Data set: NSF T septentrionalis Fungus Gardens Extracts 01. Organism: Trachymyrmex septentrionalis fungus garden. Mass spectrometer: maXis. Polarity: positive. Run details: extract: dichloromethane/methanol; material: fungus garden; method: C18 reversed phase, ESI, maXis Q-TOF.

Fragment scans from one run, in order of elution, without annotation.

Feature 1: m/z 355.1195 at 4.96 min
283.0626	999
208.0587	398
229.1969	238
353.1807	221
275.1987	140
234.0399	133
187.0740	116
211.0477	108
284.0690	105
303.2006	105
258.2058	103
339.9853	103
245.1462	101
267.0631	100
282.1177	88
209.0450	86
239.1779	85
337.2553	85
179.0296	81
355.1186	81
290.2235	78
193.0454	77
299.0579	76
309.1107	76
317.2169	75
175.1127	74
208.0177	73
255.0625	73

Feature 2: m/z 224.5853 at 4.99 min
187.0761	999
167.9871	189
203.0964	131
213.0954	123
199.0739	119
214.1007	116
205.1545	113
196.9396	106
209.1302	103
187.1602	89
188.0759	85
207.0390	81

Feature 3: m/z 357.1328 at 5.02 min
181.0141	999
285.0751	266
207.0649	151
178.9984	126
235.0582	96
193.0486	85
234.0395	70
182.0186	66
208.0647	64
283.0599	63
337.1404	62
357.1304	61
297.1161	56
217.0524	47
177.0185	43
339.1179	35
284.0651	31
243.0689	31
229.1957	29
340.1193	25
269.0824	23
197.0088	23
338.1392	22
209.0625	22
205.0527	20
187.0751	20

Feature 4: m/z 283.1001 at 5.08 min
179.0329	999
180.0402	171
197.0433	157
174.1174	97
270.9366	91
189.0900	88
210.0683	85
227.1526	70
201.0584	56
269.1056	51

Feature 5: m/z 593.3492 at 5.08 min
488.2887	999
593.3461	944
445.2926	361
489.2909	318
188.1052	227
301.1891	208
202.1187	170
285.1903	152
344.2354	137
446.2958	128
591.3121	109
356.2362	103
463.3079	93
259.1830	88
406.2553	86
229.1520	85
490.2912	81
287.0517	79
278.1569	76
301.0739	76
576.3212	74
422.6890	71
551.3339	68
420.2687	67
409.1917	66
573.2325	66
221.1412	63
453.2413	62

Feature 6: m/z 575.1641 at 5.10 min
515.1422	999
516.1450	292
517.1450	258
237.0728	114
479.1655	90
518.1423	74
264.0680	33
573.3046	31
173.1319	28
231.1904	26
235.0657	24
197.0931	24
464.0938	24
306.0563	23
275.1693	23
361.1046	22
185.0860	21
409.1840	21
316.1777	21

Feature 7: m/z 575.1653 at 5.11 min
515.1427	999
517.1379	471
516.1507	256
479.1661	136
237.0701	105
518.1414	87
263.0686	64
301.0683	63
190.0501	52
235.0689	49
541.3021	48
239.0941	46
356.2420	42
237.1226	41
343.2203	40
480.2440	40
406.2035	39
337.0934	39
391.1713	38
253.0569	37
433.3210	37
430.1271	36
225.1651	36
385.1975	35
523.0856	35
393.2495	34
389.2391	33
532.3923	33

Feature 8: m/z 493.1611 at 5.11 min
437.2682	999
233.0731	757
199.0231	467
215.0655	347
207.0770	335
397.2879	317
213.1279	308
197.0889	252
199.1537	238
456.3144	231
221.0792	229
414.3044	220
225.0903	216
409.3132	215
455.2333	210
438.2742	207
267.1036	203
461.2688	203
216.0676	199
260.1171	195
260.1885	194
187.1441	187
281.0757	179
413.3104	179
201.0105	174
285.1886	174
203.0990	172
235.0687	171

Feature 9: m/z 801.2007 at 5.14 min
177.0568	999
317.0632	807
425.1549	256
465.2982	211
318.0690	188
375.2119	170
346.1627	162
485.1439	160
551.2355	156
433.6922	142
498.3361	133
469.2993	130
768.0651	128
195.1329	126
458.3545	126
353.2271	125
193.0493	124
339.1217	119
574.2769	119
620.3189	118
330.2717	116
363.1377	116
732.4222	114
319.0638	109
178.1251	107
337.2791	106
786.2573	106
178.0653	102

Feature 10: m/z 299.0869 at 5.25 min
195.0262	999
193.0107	392
211.0200	156
196.0285	84
194.0089	56
258.0802	26
212.0229	23
186.0261	21

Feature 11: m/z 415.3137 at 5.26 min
415.3134	999
397.3029	508
287.1932	162
269.1840	142
185.1285	137
203.1748	135
398.3058	133
201.1627	133
380.2974	120
211.1448	110
361.2784	102
379.2891	102
209.1313	101
175.1093	98
191.0991	85
315.2296	84
245.1514	79
195.1120	75
297.2173	75
273.1812	73
202.1279	73
237.1596	73
298.2202	72
229.1554	72
219.1334	71
201.1291	71
301.2132	68
243.1673	61

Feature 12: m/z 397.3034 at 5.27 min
285.1785	999
203.1747	939
191.1026	824
379.2881	567
201.1197	533
245.2265	533
211.1457	514
397.3056	484
249.1598	453
267.1688	413
287.1953	409
269.1853	388
187.1099	342
245.1519	341
253.1577	304
380.2975	290
187.1460	288
223.1439	282
246.2298	262
173.0933	260
209.1296	246
217.1925	231
189.1307	225
225.1564	218
259.1579	212
219.2057	210
181.0982	207
271.1627	206

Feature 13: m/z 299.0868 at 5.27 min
195.0252	999
193.0105	434
211.0221	179
196.0303	125
194.0188	38
257.0824	32
269.0823	26
195.0793	26
197.0298	22
181.0424	22
193.0517	22
197.0562	22
212.0260	21
213.0393	21

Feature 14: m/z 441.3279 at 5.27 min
441.3313	999
341.2435	660
191.1022	588
229.1553	432
358.2480	391
383.2997	358
423.3124	358
201.1227	351
249.1524	341
229.1907	337
325.2026	326
385.6520	299
341.1436	296
358.9745	265
324.2386	262
171.1135	252
184.0824	245
407.2338	231
221.1298	222
188.1520	218
265.1754	218
267.1667	216
333.1668	216
259.1610	214
199.1447	212
175.0987	203
224.1433	203
212.1464	201

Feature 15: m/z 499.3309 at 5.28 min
499.3368	999
497.3156	168
497.2630	111
463.2649	84
483.2916	83
233.1101	77
313.1583	68
233.1521	67
201.1233	65
200.1123	64
258.1369	63
253.1630	61
258.1861	61
383.2539	61
265.2455	58
427.3110	58
173.0898	56
209.1285	55
267.0724	54
345.1248	54
439.3118	54
439.2740	52
447.2237	52
452.2340	52
192.0584	52
346.2346	51
481.3099	51
427.2529	50

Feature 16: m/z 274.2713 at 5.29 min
274.2712	999
256.2592	163
230.2470	74
258.2636	42
197.0868	37
257.2608	35
263.0644	34
202.1006	27
189.0867	25
189.1210	21
240.2279	20
255.2631	17
240.0817	17
241.1087	16
259.0763	11

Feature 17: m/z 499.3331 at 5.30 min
499.3283	999
497.3164	804
453.2901	153
205.1180	146
234.0856	146
281.0780	128
247.0989	125
243.1318	121
437.2566	121
233.0830	120
365.2810	107
497.2441	105
414.2965	103
421.1003	102
400.2836	101
481.2507	101
425.2239	99
447.1812	99
223.1448	98
291.1574	97
295.2118	97
181.1235	95
413.2532	94
175.1475	88
251.1016	88
272.1329	88
284.1708	88
257.1546	87

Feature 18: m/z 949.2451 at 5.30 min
337.1028	999
287.0574	287
305.0757	231
285.1800	140
338.1028	140
397.3137	133
473.3600	132
319.0880	130
201.0582	106
173.1313	100
287.1944	99
219.1202	97
325.1016	96
439.1161	90
548.6070	89
711.7822	89
293.0684	88
464.1999	86
507.1276	86
328.2478	85
281.1557	84
213.1249	83
461.2203	83
850.4037	83
531.3196	81
882.2513	81
588.0620	80
854.4453	79

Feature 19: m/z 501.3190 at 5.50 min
499.3412	999
501.3200	528
193.1208	267
320.1044	227
255.1679	223
393.2254	205
429.2212	203
283.1297	201
231.0963	195
285.1827	193
491.3501	191
343.0289	189
355.1615	187
268.1715	185
274.1879	185
235.0724	181
251.0831	180
270.1879	177
411.2900	177
363.2135	174
375.2732	174
171.0840	171
378.1773	171
206.1156	170
403.1104	165
409.2687	165
499.2534	165
191.1508	164

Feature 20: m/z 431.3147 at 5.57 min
431.3120	999
328.0420	373
401.2331	244
239.1759	238
429.2765	210
413.3100	176
180.1126	172
188.0955	170
223.1683	166
231.1786	163
183.1220	156
372.1386	156
396.3018	148
284.1543	147
308.0913	147
326.2578	145
209.1526	138
185.1335	137
208.1160	137
189.1235	135
205.1051	135
329.2488	135
211.1494	132
307.2183	125
267.0893	123
425.1979	123
206.1548	120
312.0946	120

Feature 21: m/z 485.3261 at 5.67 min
485.3299	999
421.3088	895
187.1495	641
467.3213	596
233.1520	501
205.1602	439
439.3190	373
449.3011	368
173.1334	346
261.1491	306
315.1966	280
243.1381	273
216.1453	265
214.1603	261
215.1433	257
289.1762	251
440.3313	239
206.1619	218
327.2313	214
185.1390	207
199.1086	207
313.2083	205
469.3298	201
405.3113	188
463.1177	185
329.2035	184
271.2082	180
251.1763	174

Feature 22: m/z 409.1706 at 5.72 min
409.1714	999
180.0380	165
179.0319	130
177.0708	112
347.1144	109
351.1344	97
229.2014	89
321.1114	86
262.1302	85
180.0927	84
187.0764	79
349.1447	78
167.0716	77
327.2241	76
201.1653	64
357.2025	64
377.1351	63
381.1500	63
246.1605	62
349.1752	61
285.1698	59
295.1924	58
347.1785	57
369.1396	57
255.1034	54
275.0074	54
333.1400	53
217.1909	52

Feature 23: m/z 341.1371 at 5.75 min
269.0775	999
219.0658	899
193.0509	560
323.1290	346
235.0603	337
237.0741	297
177.0168	288
267.0693	237
255.0623	184
209.0391	170
207.0620	159
255.0992	136
281.0781	128
321.1064	128
179.0309	126
297.1129	121
217.0465	118
298.1044	117
323.2355	117
278.2138	115
331.1621	114
174.0687	111
243.1348	103
226.0073	98
283.0891	98
201.0517	97
202.9617	97
285.1519	97

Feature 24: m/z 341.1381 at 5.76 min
219.0654	999
269.0817	676
341.1420	529
193.0480	381
237.0779	337
323.1253	269
217.0516	237
339.1259	205
297.1165	204
220.0705	141
227.0641	136
179.0368	110
235.0624	92
194.0499	89
190.0835	82
267.0671	73
177.0181	72
321.1100	69
324.1282	68
295.0959	63
173.0666	58
207.0587	58
325.1085	58
165.0134	56
271.0869	52
268.0674	51
222.1171	51
196.0570	50

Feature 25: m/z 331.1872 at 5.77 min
193.0144	999
211.0230	431
233.1227	189
245.1089	177
209.1245	161
195.0264	135
233.0758	132
199.1076	120
312.1982	111
212.0248	107
209.0564	103
313.3875	90
285.0443	82
278.2759	78
205.1279	74
315.1729	67
315.3412	50

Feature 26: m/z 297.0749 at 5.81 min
297.0729	999
211.0168	222
226.0590	146
195.0214	119
193.0105	96
193.1132	83
243.2118	78
181.0716	71
213.1608	70
282.2736	67
248.8746	65
263.1806	62
214.1309	54
277.2103	51
241.0446	44
193.0406	39
269.0707	39
284.0658	34

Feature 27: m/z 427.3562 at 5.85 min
427.3597	999
409.3504	449
253.1992	209
410.3550	196
227.1733	173
229.1615	158
243.1637	144
237.1681	140
294.2308	134
175.1096	128
391.3298	125
271.2036	123
215.1357	117
269.1893	116
293.2269	113
301.2528	104
188.1477	97
241.1627	97
297.0724	97
231.1752	95
297.2220	92
183.1161	87
175.1420	87
300.2351	87
171.1206	86
253.0554	86
335.1060	84
233.2357	83

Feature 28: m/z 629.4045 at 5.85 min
629.4030	999
203.0511	294
627.3619	119
567.2423	110
322.1722	99
462.2338	95
273.2234	84
347.1599	83
449.3411	82
201.1345	80
303.1890	76
452.1715	76
221.0600	74
259.1657	74
327.2320	70
205.0839	68
352.2130	68
349.2029	66
530.4013	65
285.1447	64
365.1925	62
611.1413	62
520.3238	61
546.2070	61
613.1949	61
627.4922	61
205.0542	60
444.7567	60

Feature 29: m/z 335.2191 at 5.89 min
233.0788	999
224.1331	174
249.0804	153
291.2448	149
204.1331	136
298.2464	130
331.2125	130
221.1483	126
317.1204	124
171.0422	120
207.1457	120
319.0915	114
197.1317	111
219.0611	111
230.1715	111
234.0826	111
198.9900	109
333.3249	109
261.2251	106
315.2066	105
259.1667	103
204.0415	102
219.1388	100
203.0744	97
205.0890	95
233.1473	80
289.2155	77
273.2108	76

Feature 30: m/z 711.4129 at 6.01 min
393.1931	999
411.2038	848
375.1837	764
331.1845	602
367.2176	324
407.1437	251
376.1853	193
412.2040	188
349.2121	156
353.1427	144
653.2732	136
408.1510	132
309.2133	123
413.2069	114
258.1441	108
394.2022	101
263.0504	95
667.4195	95
618.0480	92
298.1175	86
509.2621	85
511.7553	85
311.2256	81
497.0509	81
369.1997	78
333.1945	76
460.2377	76
270.0831	75

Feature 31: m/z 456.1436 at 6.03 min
399.3228	999
352.0785	809
285.1821	525
401.2972	501
321.0602	498
425.1235	396
423.3283	350
383.2878	324
225.1640	306
308.0899	234
211.1459	232
175.1508	230
280.2163	228
264.9610	226
201.1291	224
261.1836	222
307.0844	210
415.1867	206
317.2236	200
335.0667	198
383.1046	198
310.0918	196
195.1554	194
410.0924	194
385.1772	190
381.3109	188
185.1310	186
291.0734	184

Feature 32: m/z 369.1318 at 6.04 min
219.0633	999
209.0445	445
220.0687	254
299.0895	192
207.0712	155
247.0571	122
173.0627	116
309.1506	114
295.1322	113
297.1170	108
268.0716	107
195.0295	106
221.1285	103
179.0693	101
281.0894	98
235.0637	95
271.1034	94
265.0813	90
208.9784	87
213.0946	87
247.0907	83
296.1417	81
299.0527	71
221.0793	71
337.1451	70
208.0955	69
201.0541	68
201.1642	68

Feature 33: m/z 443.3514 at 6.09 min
285.1855	999
287.2006	572
443.3482	524
425.3384	420
191.1069	337
269.1889	270
315.2314	250
286.1891	249
297.2249	194
273.2550	191
407.3291	191
249.1624	160
239.1796	157
267.1752	133
323.2341	114
245.1504	112
189.1269	105
426.3432	100
271.1704	99
183.1168	99
273.1855	99
299.1974	99
341.2448	95
175.1112	89
268.1805	89
325.2488	88
251.1767	85
288.2014	85

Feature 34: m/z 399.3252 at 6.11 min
399.3226	999
381.3117	525
255.2172	265
175.1127	262
382.3218	252
397.2550	187
253.1902	186
363.3083	184
203.1405	176
227.1443	160
201.1281	159
199.1469	152
193.0532	148
245.2512	145
301.2468	129
239.1749	127
269.1898	127
189.1247	117
214.1277	117
228.0607	111
257.1331	111
201.1658	110
211.1124	109
261.0368	107
209.1219	106
192.1550	105
338.9520	105
295.2409	104

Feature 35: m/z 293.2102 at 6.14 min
293.2111	999
184.0876	142
227.0908	116
177.1071	96
266.9777	94
215.1503	91
229.1901	87
232.1488	79
229.0655	77
247.1146	75
248.1074	73
277.2142	73
208.8833	71
247.0538	66
223.1327	63
186.1547	61
177.1258	57
189.1198	47
194.0765	44

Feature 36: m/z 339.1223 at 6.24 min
219.0632	999
233.0800	327
220.0670	147
339.1204	106
177.0516	95
201.0534	73
237.0840	71
193.0504	66
217.0478	66
177.0187	55
297.1176	55
234.0915	44
235.0631	43
205.0840	39
178.9956	38
233.1231	32
202.0588	31
215.0759	31
298.1143	30
253.1082	29
284.0929	29
179.0369	28
190.0578	28
174.0686	27
281.0820	26
238.0796	26
221.0700	24
320.1825	24

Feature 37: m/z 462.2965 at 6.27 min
182.0581	999
337.2718	783
287.2026	440
338.2785	321
339.0511	182
225.1692	156
307.2461	152
321.0515	150
283.1006	143
285.1862	124
191.1077	121
357.0675	115
283.1663	114
203.1358	110
279.2095	108
255.1091	105
175.1505	100
445.1237	98
183.1253	91
300.1950	90
200.1525	89
293.2131	89
284.1172	88
358.0661	88
400.2124	88
235.1505	87
263.2409	87
179.0438	86

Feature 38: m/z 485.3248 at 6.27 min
485.3218	999
467.3185	247
483.3399	179
469.3439	121
259.1771	114
249.1459	113
233.1510	112
426.2591	112
262.1629	106
324.1809	106
175.1496	105
339.0601	96
277.1709	90
257.1836	89
280.1210	88
317.0673	87
245.1692	86
211.1567	85
424.1732	85
296.0397	82
241.1544	77
440.3182	77
275.1826	76
404.2977	76
211.1098	75
285.1866	75
296.0978	74
463.2014	74

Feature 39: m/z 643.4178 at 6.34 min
333.2023	999
334.2063	175
554.2081	161
555.2102	128
293.2142	104
336.1445	94
492.2102	76
579.3190	75
641.3522	65
520.2104	65
641.2422	61
442.3618	59
195.1320	57
313.1751	56
367.1769	53
338.2367	52
300.9344	50
175.1113	49
364.6939	49
208.0665	48
353.3163	48
275.2109	47
453.1711	47
177.0941	47
431.0878	46
283.1430	45
337.1062	45
215.0113	43

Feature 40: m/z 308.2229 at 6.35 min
293.2098	999
192.1364	359
256.1331	142
240.2300	141
291.1982	130
258.8608	128
228.2218	115
259.0413	103
290.2119	102
275.1979	98
193.1410	96
288.1988	96
239.1111	95
302.9289	74
260.0553	66
218.1253	58
259.1010	41

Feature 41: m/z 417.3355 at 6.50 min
381.3151	999
287.1982	643
269.1897	615
417.3391	521
399.3347	501
191.1056	485
213.1311	293
285.2610	284
363.3154	274
223.1500	238
227.1478	238
215.1452	220
230.1642	197
243.1782	197
219.2147	188
353.0732	188
305.0999	185
195.1171	180
324.1815	180
298.1949	174
207.0580	172
250.1833	172
312.1076	172
340.2651	172
221.0493	171
307.2523	171
261.2115	167
229.9293	164

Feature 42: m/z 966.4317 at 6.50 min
966.4281	999
906.4113	193
597.1649	116
494.3294	108
375.1745	98
488.2280	97
935.3330	92
344.2350	92
459.1440	92
963.0849	90
827.8945	89
300.1560	88
279.1431	87
493.3289	87
244.1235	86
327.1360	86
904.3705	86
601.7166	84
359.2763	83
451.1320	83
361.0301	82
517.3519	82
480.1752	81
538.6036	78
805.3371	78
311.0763	77
296.0726	75
630.0339	75

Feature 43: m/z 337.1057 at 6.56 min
233.0807	999
233.0437	201
234.0855	182
251.0931	88
281.0415	70
295.0913	61
179.0343	50
297.1437	42
282.0509	41
257.0417	41
215.0666	36
320.9430	36
183.0377	34
210.0480	34
204.0453	32
203.0349	32
263.1112	32
245.0283	31
239.0345	29
205.0493	29
193.1519	28
191.0700	27
205.0887	27
327.1870	27
256.1170	25
201.0580	25
197.0605	23
337.1046	22

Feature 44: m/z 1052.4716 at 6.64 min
1052.4716	999
992.4543	299
653.3541	241
337.1382	220
551.3276	211
1049.6265	188
250.0723	185
233.0895	179
363.1261	175
877.2583	167
477.2220	162
713.6945	161
464.1958	159
426.3289	158
507.2776	158
922.0138	154
205.0834	148
288.2112	148
830.0918	146
824.7886	145
503.3439	143
637.4261	142
203.0494	138
786.4398	138
431.1287	135
713.2198	135
305.2549	134
307.0578	132

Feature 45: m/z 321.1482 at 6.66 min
321.1464	999
191.0738	249
289.1176	232
278.0918	230
251.1058	223
249.0880	216
213.0912	204
219.1070	188
306.1236	169
206.0888	165
215.0692	164
293.1591	163
262.1315	158
181.0634	155
205.0816	147
243.1132	144
217.0846	141
179.0709	136
247.0766	130
291.0971	130
284.2061	127
303.1318	117
279.1001	113
189.0663	107
232.1186	101
180.0731	98
248.0779	97
218.1118	95

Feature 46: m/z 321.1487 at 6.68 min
321.1440	999
239.1076	293
191.0742	241
238.0966	223
246.1013	216
218.1027	215
266.2821	170
213.0885	161
214.0987	161
266.0837	154
176.1522	150
272.1176	147
207.0779	145
263.0690	145
249.0486	134
190.8215	132
281.1170	132
257.0850	129
260.1132	127
274.0970	125
265.1329	122
291.0969	122
223.1177	116
248.0782	114
256.0815	114
217.1032	102
237.0865	102
190.0630	98

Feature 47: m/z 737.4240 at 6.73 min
425.1915	999
426.1966	321
216.0767	106
209.1168	72
210.1194	59
427.2040	57
217.0782	46
231.0987	37
395.1856	31
351.1737	28
329.1499	26
203.0685	24
267.1277	24
224.1271	23
249.1322	23
735.3831	22
199.0727	22
197.1145	22
315.0965	21
408.2977	21
433.3301	21
349.2318	21
380.1891	21
443.2509	21
429.1847	21
479.2431	21
232.1051	21
449.2515	21

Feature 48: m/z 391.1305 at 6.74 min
233.0807	999
355.1468	651
179.0330	458
356.1535	359
351.1833	312
234.0876	181
251.0859	178
257.0760	134
283.1032	133
285.1040	129
363.0952	129
192.0605	118
187.0378	117
287.0486	117
369.1897	117
239.1757	111
259.1274	108
209.0900	106
193.1062	102
367.1553	102
219.9992	100
353.0771	93
287.0675	92
337.1901	92
252.0928	90
295.1309	89
391.1346	86
221.1530	84

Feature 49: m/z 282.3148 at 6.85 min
282.3157	999
223.0388	115
173.0407	103
169.0322	88
199.1191	88
207.1744	75
270.8286	62

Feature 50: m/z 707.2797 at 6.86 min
365.1344	999
366.1366	171
312.1227	144
429.2629	73
349.1559	67
367.1394	65
705.4824	55
179.0668	55
283.1837	55
377.1301	54
311.1229	53
316.1849	50
184.0718	49
272.1055	49
191.1087	48
690.5226	46
371.2550	46
469.2594	45
704.4694	45
270.1579	45
402.1498	45
587.2731	44
179.0305	44
230.0811	43
351.1167	43
217.0531	42
364.1119	42
275.1016	42

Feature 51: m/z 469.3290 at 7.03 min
469.3275	999
423.3241	263
189.1669	242
424.3591	161
253.1882	149
467.3002	148
259.0474	140
219.1284	123
227.0373	118
299.2004	108
425.2174	108
422.2499	101
187.1511	99
313.2193	96
360.1560	96
269.2182	95
383.2492	95
424.3050	95
431.2152	94
223.1443	90
235.1667	90
260.1398	90
262.1523	86
451.3391	85
245.1118	83
327.1996	83
251.1016	80
231.1692	79
